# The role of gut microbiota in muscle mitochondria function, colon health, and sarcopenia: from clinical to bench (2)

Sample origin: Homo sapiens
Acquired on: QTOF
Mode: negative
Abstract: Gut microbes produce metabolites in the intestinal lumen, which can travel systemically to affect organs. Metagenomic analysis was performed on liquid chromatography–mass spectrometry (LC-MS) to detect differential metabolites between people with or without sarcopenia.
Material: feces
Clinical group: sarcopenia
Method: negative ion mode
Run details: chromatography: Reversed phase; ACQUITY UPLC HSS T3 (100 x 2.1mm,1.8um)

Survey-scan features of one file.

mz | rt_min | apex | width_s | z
371.919 | 3.87 | 5.0e2 | 2 | -
217.851 | 3.87 | 4.4e2 | 13 | -
369.923 | 3.87 | 4.3e2 | 2 | -
256.822 | 3.87 | 4.3e2 | 21 | -
231.123 | 3.87 | 3.9e2 | 7 | -
694.227 | 3.87 | 3.1e2 | 2 | -
487.194 | 3.88 | 4.8e2 | 2 | -
299.149 | 3.89 | 7.2e2 | 2 | -
198.907 | 3.89 | 4.3e2 | 53 | -
345.060 | 3.89 | 3.6e2 | 5 | -
201.025 | 3.89 | 3.0e2 | 6 | -
184.883 | 3.89 | 3.0e2 | 7 | -
247.058 | 3.89 | 2.8e2 | 3 | -
268.953 | 3.89 | 2.7e2 | 5 | -
677.266 | 3.89 | 1.3e3 | 4 | 1
233.092 | 3.89 | 1.2e3 | 2 | -
614.271 | 3.89 | 1.0e3 | 3 | 1
570.309 | 3.89 | 7.4e2 | 7 | -
203.832 | 3.89 | 6.4e2 | 42 | -
321.145 | 3.89 | 6.4e2 | 4 | -
650.247 | 3.89 | 5.2e2 | 4 | -
402.150 | 3.89 | 4.5e2 | 3 | -
712.238 | 3.89 | 4.1e2 | 3 | -
97.960 | 3.89 | 3.3e2 | 4 | -
217.108 | 3.90 | 9.8e2 | 3 | -
305.150 | 3.90 | 6.9e2 | 3 | -
194.956 | 3.90 | 3.4e2 | 6 | -
253.827 | 3.90 | 2.6e2 | 11 | -
351.155 | 3.91 | 5.6e2 | 13 | -
197.767 | 3.91 | 4.9e2 | 3 | -
167.036 | 3.91 | 3.9e2 | 3 | -
363.942 | 3.91 | 2.6e2 | 2 | -
400.171 | 3.92 | 8.0e2 | 11 | -
285.170 | 3.92 | 3.1e2 | 3 | -
257.139 | 3.92 | 2.9e2 | 5 | -
327.894 | 3.94 | 1.1e3 | 6 | -
373.153 | 3.94 | 7.1e2 | 4 | -
210.041 | 3.94 | 6.4e2 | 3 | -
106.043 | 3.94 | 4.5e2 | 2 | -
113.989 | 3.94 | 2.7e2 | 8 | -
